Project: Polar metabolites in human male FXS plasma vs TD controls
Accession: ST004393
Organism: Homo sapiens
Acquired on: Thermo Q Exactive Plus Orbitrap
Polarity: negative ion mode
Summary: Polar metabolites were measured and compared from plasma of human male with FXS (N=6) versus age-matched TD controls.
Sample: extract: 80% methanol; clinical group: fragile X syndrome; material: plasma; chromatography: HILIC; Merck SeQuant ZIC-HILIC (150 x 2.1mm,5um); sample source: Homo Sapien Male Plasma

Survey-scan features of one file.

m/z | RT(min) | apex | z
217.029 | 6.23 | 1.2e5 | -
95.013 | 6.23 | 1.2e5 | -
340.203 | 6.23 | 9.9e4 | -
189.077 | 6.26 | 9.0e5 | -
110.035 | 6.26 | 8.9e5 | -
162.066 | 6.26 | 8.8e5 | -
108.019 | 6.26 | 8.6e5 | -
144.056 | 6.26 | 8.5e5 | -
146.071 | 6.26 | 8.0e5 | -
172.062 | 6.26 | 7.8e5 | -
173.082 | 6.26 | 7.6e5 | -
198.078 | 6.26 | 7.5e5 | -
95.024 | 6.26 | 7.3e5 | -
99.019 | 6.26 | 7.2e5 | -
146.035 | 6.26 | 7.0e5 | -
173.046 | 6.26 | 6.6e5 | -
153.030 | 6.26 | 6.5e5 | -
177.077 | 6.26 | 6.4e5 | -
160.051 | 6.26 | 6.3e5 | -
138.066 | 6.26 | 6.2e5 | -
187.062 | 6.26 | 6.1e5 | -
125.034 | 6.26 | 5.6e5 | -
213.089 | 6.26 | 5.6e5 | -
119.024 | 6.26 | 5.5e5 | -
225.089 | 6.26 | 5.5e5 | -
190.073 | 6.26 | 5.4e5 | -
202.073 | 6.26 | 5.4e5 | -
94.003 | 6.26 | 5.3e5 | -
210.078 | 6.26 | 5.1e5 | -
114.018 | 6.26 | 5.0e5 | -
216.089 | 6.26 | 4.9e5 | -
164.046 | 6.26 | 4.9e5 | -
184.062 | 6.26 | 4.8e5 | -
108.038 | 6.26 | 4.8e5 | -
158.046 | 6.26 | 4.7e5 | -
150.030 | 6.26 | 4.6e5 | -
200.094 | 6.26 | 4.6e5 | -
97.039 | 6.26 | 4.6e5 | -
201.077 | 6.26 | 4.5e5 | -
134.071 | 6.26 | 4.5e5 | -
116.024 | 6.26 | 4.4e5 | -
123.019 | 6.26 | 4.4e5 | -
138.030 | 6.26 | 4.4e5 | -
96.055 | 6.26 | 4.3e5 | -
183.067 | 6.26 | 4.3e5 | -
185.082 | 6.26 | 4.1e5 | -
108.055 | 6.26 | 4.1e5 | -
111.055 | 6.26 | 4.0e5 | -
135.030 | 6.26 | 4.0e5 | -
152.046 | 6.26 | 3.9e5 | -
212.094 | 6.26 | 3.9e5 | -
214.073 | 6.26 | 3.8e5 | -
165.077 | 6.26 | 3.7e5 | -
166.061 | 6.26 | 3.7e5 | -
135.055 | 6.26 | 3.7e5 | -
161.082 | 6.26 | 3.7e5 | -
113.034 | 6.26 | 3.7e5 | -
203.093 | 6.26 | 3.6e5 | -
139.050 | 6.26 | 3.6e5 | -
94.029 | 6.26 | 3.6e5 | -
174.066 | 6.26 | 3.6e5 | -
135.067 | 6.26 | 3.4e5 | -
191.057 | 6.26 | 3.3e5 | -
196.062 | 6.26 | 3.3e5 | -
120.019 | 6.26 | 3.3e5 | -
119.060 | 6.26 | 3.2e5 | -
188.057 | 6.26 | 3.2e5 | -
147.030 | 6.26 | 3.2e5 | -
110.023 | 6.26 | 3.1e5 | -
211.073 | 6.26 | 3.1e5 | -
76.003 | 6.26 | 3.1e5 | -
228.089 | 6.26 | 3.1e5 | -
156.056 | 6.26 | 3.1e5 | -
158.071 | 6.26 | 3.0e5 | -
159.029 | 6.26 | 3.0e5 | -
89.013 | 6.26 | 3.0e5 | -
204.089 | 6.26 | 3.0e5 | -
100.039 | 6.26 | 2.9e5 | -
200.057 | 6.26 | 2.9e5 | -
148.062 | 6.26 | 2.9e5 | -
96.008 | 6.26 | 2.8e5 | -
178.061 | 6.26 | 2.8e5 | -
162.078 | 6.26 | 2.8e5 | -
164.082 | 6.26 | 2.8e5 | -
169.051 | 6.26 | 2.7e5 | -
191.093 | 6.26 | 2.5e5 | -
140.045 | 6.26 | 2.5e5 | -
205.072 | 6.26 | 2.5e5 | -
142.040 | 6.26 | 2.5e5 | -
199.062 | 6.26 | 2.5e5 | -
188.093 | 6.26 | 2.5e5 | -
193.072 | 6.26 | 2.4e5 | -
226.073 | 6.26 | 2.3e5 | -
155.035 | 6.26 | 2.3e5 | -
97.003 | 6.26 | 2.3e5 | -
158.035 | 6.26 | 2.3e5 | -
151.061 | 6.26 | 2.3e5 | -
203.057 | 6.26 | 2.2e5 | -
104.024 | 6.26 | 2.2e5 | -
241.084 | 6.26 | 2.2e5 | -
72.992 | 6.26 | 2.1e5 | -
135.019 | 6.26 | 2.1e5 | -
242.104 | 6.26 | 2.1e5 | -
176.082 | 6.26 | 2.1e5 | -
199.073 | 6.26 | 2.1e5 | -
144.019 | 6.26 | 2.1e5 | -
182.046 | 6.26 | 2.0e5 | -
176.057 | 6.26 | 2.0e5 | -
162.030 | 6.26 | 1.9e5 | -
172.051 | 6.26 | 1.9e5 | -
229.084 | 6.26 | 1.9e5 | -
149.035 | 6.26 | 1.9e5 | -
176.046 | 6.26 | 1.8e5 | -
115.050 | 6.26 | 1.7e5 | -
218.068 | 6.26 | 1.7e5 | -
217.072 | 6.26 | 1.6e5 | -
170.046 | 6.26 | 1.6e5 | -
232.084 | 6.26 | 1.6e5 | -
117.045 | 6.26 | 1.6e5 | -
187.073 | 6.26 | 1.6e5 | -
240.089 | 6.26 | 1.6e5 | -
197.057 | 6.26 | 1.5e5 | -
95.060 | 6.26 | 1.5e5 | -
141.066 | 6.26 | 1.5e5 | -
165.041 | 6.26 | 1.4e5 | -
212.057 | 6.26 | 1.4e5 | -
201.089 | 6.26 | 1.4e5 | -
180.077 | 6.26 | 1.4e5 | -
215.093 | 6.26 | 1.4e5 | -
213.078 | 6.26 | 1.4e5 | -
185.046 | 6.26 | 1.4e5 | -
220.083 | 6.26 | 1.4e5 | -
126.030 | 6.26 | 1.4e5 | -
127.075 | 6.26 | 1.4e5 | -
226.109 | 6.26 | 1.4e5 | -
163.051 | 6.26 | 1.3e5 | -
79.029 | 6.26 | 1.3e5 | -
190.061 | 6.26 | 1.3e5 | -
266.116 | 6.26 | 1.3e5 | -
283.030 | 6.26 | 1.3e5 | -
215.056 | 6.26 | 1.2e5 | -
244.084 | 6.26 | 1.2e5 | -
178.072 | 6.26 | 1.2e5 | -
141.029 | 6.26 | 1.1e5 | -
218.104 | 6.26 | 1.0e5 | -
126.055 | 6.26 | 9.9e4 | -
96.044 | 6.26 | 9.3e4 | -
281.116 | 6.26 | 8.9e4 | -
239.068 | 6.26 | 8.6e4 | -
296.127 | 6.26 | 8.2e4 | -
221.067 | 6.26 | 8.1e4 | -
234.099 | 6.26 | 8.0e4 | -
270.111 | 6.26 | 7.8e4 | -
256.084 | 6.26 | 7.7e4 | -
271.095 | 6.26 | 7.6e4 | -
241.120 | 6.26 | 7.4e4 | -
140.985 | 6.26 | 7.3e4 | -
258.100 | 6.26 | 7.2e4 | -
308.127 | 6.26 | 6.8e4 | -
307.142 | 6.26 | 6.6e4 | -
367.105 | 6.26 | 9.6e4 | -
146.081 | 6.28 | 6.8e5 | -
194.939 | 6.28 | 2.9e5 | -
230.068 | 6.28 | 1.6e5 | -
361.007 | 6.28 | 1.5e5 | -
96.976 | 6.31 | 8.2e5 | -
203.103 | 6.31 | 1.7e5 | -
197.031 | 6.31 | 7.9e4 | -
293.034 | 6.31 | 7.1e4 | -
131.035 | 6.33 | 8.4e5 | -
139.006 | 6.33 | 2.6e5 | -
191.019 | 6.33 | 2.4e5 | -
168.049 | 6.33 | 9.8e4 | -
129.018 | 6.35 | 4.4e5 | -
143.045 | 6.35 | 1.0e5 | -
164.071 | 6.35 | 8.2e4 | -
84.942 | 6.35 | 7.1e4 | -
233.078 | 6.35 | 7.0e4 | -
148.990 | 6.35 | 6.7e4 | -
173.056 | 6.38 | 1.4e5 | -
172.964 | 6.38 | 9.4e4 | -
234.933 | 6.38 | 7.3e4 | -
152.995 | 6.40 | 1.9e5 | -
137.939 | 6.42 | 1.5e5 | -
94.976 | 6.42 | 1.5e5 | -
136.039 | 6.42 | 9.6e4 | -
93.033 | 6.45 | 6.3e5 | -
121.087 | 6.45 | 3.2e5 | -
187.006 | 6.45 | 2.2e5 | -
240.979 | 6.45 | 1.9e5 | -
115.014 | 6.45 | 1.5e5 | -
97.003 | 6.45 | 1.4e5 | -
134.972 | 6.45 | 1.3e5 | -
94.040 | 6.45 | 1.3e5 | -
104.024 | 6.45 | 1.2e5 | -
94.992 | 6.45 | 1.2e5 | -
84.019 | 6.45 | 9.7e4 | -
154.086 | 6.45 | 9.3e4 | -
137.071 | 6.45 | 8.0e4 | -
187.097 | 6.47 | 2.2e5 | -
